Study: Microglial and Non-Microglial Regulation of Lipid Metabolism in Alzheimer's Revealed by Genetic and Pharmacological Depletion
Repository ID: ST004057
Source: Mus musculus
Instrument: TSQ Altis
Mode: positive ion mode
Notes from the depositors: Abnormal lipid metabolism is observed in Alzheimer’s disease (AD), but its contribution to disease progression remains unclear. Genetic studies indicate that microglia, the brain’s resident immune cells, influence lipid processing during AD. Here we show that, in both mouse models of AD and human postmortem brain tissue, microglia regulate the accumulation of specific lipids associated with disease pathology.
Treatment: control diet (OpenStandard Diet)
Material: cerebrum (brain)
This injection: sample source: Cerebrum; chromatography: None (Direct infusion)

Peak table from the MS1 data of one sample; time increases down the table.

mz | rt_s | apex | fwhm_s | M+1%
658.9 | 3 | 2.4e5 | 6 | -
659.9 | 3 | 2.2e5 | 5 | -
651.6 | 4 | 4.4e5 | 23 | -
636.9 | 4 | 2.3e5 | 9 | -
667.5 | 5 | 2.9e5 | 12 | -
966.0 | 6 | 2.0e5 | 9 | -
886.1 | 6 | 2.7e5 | 6 | -
639.6 | 6 | 2.6e5 | 20 | -
616.5 | 6 | 2.0e5 | 34 | -
669.8 | 7 | 2.6e5 | 6 | -
718.9 | 7 | 2.1e5 | 6 | -
866.6 | 8 | 2.9e5 | 24 | -
967.0 | 8 | 1.9e5 | 6 | -
609.8 | 8 | 1.8e5 | 6 | -
728.8 | 9 | 2.4e5 | 5 | -
929.9 | 9 | 2.0e5 | 17 | -
935.4 | 9 | 1.9e5 | 27 | -
716.2 | 10 | 2.9e5 | 14 | -
861.7 | 10 | 2.2e5 | 12 | 68
964.1 | 10 | 2.1e5 | 13 | -
884.1 | 10 | 2.0e5 | 7 | -
726.1 | 10 | 2.6e5 | 3 | -
642.6 | 10 | 1.9e5 | 37 | -
870.3 | 11 | 2.6e5 | 7 | -
983.5 | 11 | 2.0e5 | 11 | -
925.0 | 11 | 1.8e5 | 13 | -
710.4 | 13 | 9.3e5 | 10 | -
828.3 | 13 | 4.6e5 | 10 | -
824.2 | 13 | 4.1e5 | 13 | -
992.5 | 13 | 2.5e5 | 8 | -
977.7 | 13 | 2.1e5 | 5 | -
996.8 | 13 | 2.0e5 | 16 | -
892.1 | 13 | 1.8e5 | 14 | -
685.0 | 13 | 1.6e5 | 11 | -
906.2 | 14 | 2.8e5 | 16 | -
936.7 | 14 | 2.4e5 | 23 | -
889.2 | 14 | 2.3e5 | 18 | 54
628.6 | 14 | 1.9e5 | 6 | -
941.0 | 14 | 1.8e5 | 14 | -
856.0 | 14 | 1.7e5 | 7 | -
650.8 | 14 | 1.6e5 | 13 | -
853.2 | 14 | 3.0e5 | 10 | -
721.7 | 14 | 2.5e5 | 18 | -
916.4 | 14 | 2.3e5 | 21 | -
885.0 | 14 | 2.0e5 | 14 | -
964.7 | 14 | 2.0e5 | 9 | -
643.0 | 14 | 1.6e5 | 6 | -
926.8 | 14 | 1.5e5 | 6 | -
632.9 | 15 | 2.1e5 | 6 | -
959.4 | 15 | 2.0e5 | 37 | -
947.1 | 15 | 1.9e5 | 18 | -
989.4 | 15 | 1.7e5 | 18 | -
718.8 | 16 | 3.5e5 | 4 | -
986.3 | 16 | 2.1e5 | 34 | -
976.9 | 16 | 2.1e5 | 10 | -
932.2 | 16 | 1.7e5 | 10 | -
654.9 | 16 | 1.5e5 | 10 | -
965.3 | 17 | 2.7e5 | 15 | -
920.6 | 17 | 2.3e5 | 38 | -
969.4 | 17 | 2.1e5 | 5 | -
630.7 | 17 | 1.9e5 | 12 | -
919.8 | 18 | 2.1e5 | 14 | -
618.8 | 18 | 1.7e5 | 11 | -
990.6 | 18 | 2.2e5 | 14 | -
614.2 | 18 | 2.1e5 | 13 | -
917.3 | 18 | 1.9e5 | 18 | -
895.9 | 19 | 2.5e5 | 11 | -
966.6 | 19 | 2.4e5 | 10 | -
879.0 | 19 | 2.1e5 | 18 | -
662.4 | 19 | 1.9e5 | 9 | -
910.9 | 19 | 1.9e5 | 7 | -
610.3 | 19 | 1.4e5 | 12 | -
968.0 | 20 | 2.3e5 | 5 | -
661.7 | 20 | 2.2e5 | 26 | -
934.1 | 20 | 2.1e5 | 8 | -
627.5 | 20 | 2.1e5 | 30 | -
960.1 | 20 | 2.0e5 | 4 | -
903.4 | 20 | 2.0e5 | 5 | -
977.4 | 20 | 2.0e5 | 45 | 84
625.7 | 20 | 1.6e5 | 12 | -
628.3 | 20 | 1.5e5 | 20 | -
671.9 | 20 | 1.5e5 | 10 | -
746.3 | 21 | 7.9e5 | 25 | -
897.9 | 21 | 3.5e5 | 14 | -
719.1 | 21 | 2.7e5 | 5 | -
903.7 | 21 | 2.6e5 | 32 | -
629.1 | 21 | 2.5e5 | 6 | -
940.4 | 21 | 2.4e5 | 35 | -
649.5 | 21 | 1.9e5 | 28 | -
942.1 | 21 | 1.6e5 | 12 | -
659.0 | 21 | 1.2e5 | 6 | -
631.7 | 22 | 2.8e5 | 5 | -
977.9 | 22 | 2.1e5 | 18 | -
913.1 | 22 | 2.1e5 | 9 | -
862.0 | 22 | 2.0e5 | 6 | -
626.8 | 22 | 1.1e5 | 7 | -
710.3 | 22 | 1.0e6 | 6 | -
875.7 | 22 | 3.1e5 | 57 | -
951.6 | 22 | 2.1e5 | 24 | -
886.3 | 22 | 2.1e5 | 10 | -
